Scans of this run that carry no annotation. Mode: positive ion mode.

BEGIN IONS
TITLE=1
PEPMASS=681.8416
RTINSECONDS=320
70.0650 2
84.0442 2
86.0959 1
97.0279 2
115.0389 1
116.0700 45
117.0733 2
126.0543 28
127.0379 1
127.0572 2
138.0541 13
139.0579 1
144.0644 6
168.0649 10
186.0753 19
187.0778 2
204.0859 100
205.0894 9
206.0910 1
300.1079 1
336.1279 4
437.3427 1
498.1818 11
499.1844 2
530.3829 1
END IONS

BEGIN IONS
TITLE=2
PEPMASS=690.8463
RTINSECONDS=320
70.0651 1
84.0442 2
97.0278 1
116.0701 47
117.0731 2
126.0544 25
127.0380 1
127.0573 1
130.0858 1
138.0542 11
144.0645 7
168.0645 11
169.0676 1
186.0755 18
187.0789 2
204.0859 100
205.0895 7
206.0911 1
336.1286 4
397.3117 1
498.1813 17
499.1853 3
512.3743 1
530.3834 3
END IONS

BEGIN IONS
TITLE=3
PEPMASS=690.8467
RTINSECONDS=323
116.0697 43
126.0542 26
130.0853 7
138.0541 11
144.0643 7
168.0644 8
186.0754 16
204.0858 100
205.0892 11
336.1282 5
498.1812 14
END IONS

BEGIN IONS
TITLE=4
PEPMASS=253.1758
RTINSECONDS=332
139.0717 7
151.0721 100
152.0738 5
183.0982 32
221.1504 49
222.1522 7
253.1767 11
END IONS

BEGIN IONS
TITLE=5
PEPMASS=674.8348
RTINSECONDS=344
84.0448 2
97.0286 2
116.0700 31
126.0545 29
127.0571 2
138.0539 15
144.0645 8
168.0645 12
186.0752 18
187.0789 2
204.0859 100
205.0893 9
336.1275 6
498.1812 12
499.1865 2
END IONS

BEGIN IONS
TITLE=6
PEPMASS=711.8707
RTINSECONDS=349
97.0280 2
116.0705 4
126.0544 23
130.0850 4
138.0542 11
144.0651 6
158.1165 9
166.1332 2
168.0653 10
171.1598 2
172.1324 6
175.1178 4
186.0755 17
187.1061 5
187.1430 17
203.1380 9
204.0858 100
205.0888 7
215.1487 4
336.1279 5
498.1812 18
499.1829 3
END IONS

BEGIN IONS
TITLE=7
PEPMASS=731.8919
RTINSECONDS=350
126.0541 26
138.0539 14
144.0650 5
168.0649 10
186.0757 15
204.0858 100
205.0899 10
244.1653 29
336.1279 6
498.1813 13
728.3748 8
728.8782 7
729.3801 6
730.3666 6
731.8926 6
END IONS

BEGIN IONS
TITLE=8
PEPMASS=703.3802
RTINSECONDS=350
84.0438 2
97.0280 2
126.0542 26
127.0384 1
127.0574 2
130.0855 3
138.0541 13
139.0575 1
142.1222 1
144.0648 7
147.1125 2
168.0646 12
169.0676 1
186.0753 21
187.0783 2
187.1432 54
188.1462 5
204.0857 100
205.0891 9
206.0901 1
300.1069 1
336.1283 6
498.1812 21
499.1851 4
555.4512 2
573.4627 9
574.4659 3
594.2016 1
END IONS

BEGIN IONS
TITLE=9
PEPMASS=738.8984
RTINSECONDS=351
126.0541 23
138.0540 11
144.0641 5
168.0644 8
186.0754 17
204.0853 100
205.0883 9
258.1806 30
259.1834 5
336.1259 5
498.1803 19
END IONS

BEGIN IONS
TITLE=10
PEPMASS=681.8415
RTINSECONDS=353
70.0651 3
84.0445 3
116.0698 30
126.0542 28
130.0860 7
138.0542 15
144.0645 7
168.0647 10
186.0753 18
204.0856 100
205.0889 9
336.1274 5
498.1807 13
499.1843 2
END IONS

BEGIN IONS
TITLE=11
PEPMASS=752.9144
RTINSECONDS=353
126.0542 23
138.0541 11
144.0643 4
168.0647 10
186.0754 18
204.0858 100
205.0891 12
230.0952 4
286.2119 38
287.2149 5
288.1919 3
336.1301 5
498.1811 21
499.1866 4
END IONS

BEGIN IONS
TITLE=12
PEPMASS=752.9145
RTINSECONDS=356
126.0542 23
138.0541 12
144.0647 5
168.0650 6
186.0753 16
204.0860 100
205.0885 7
230.0952 6
286.2128 14
290.0800 5
336.1281 5
498.1825 16
499.1844 5
END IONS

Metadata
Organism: Melophlus (sponge)
Material: frozen sponge tissue
Extract: dichloromethane-methanol (1:1)
Method: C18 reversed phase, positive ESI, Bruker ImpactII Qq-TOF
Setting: Guam
Study: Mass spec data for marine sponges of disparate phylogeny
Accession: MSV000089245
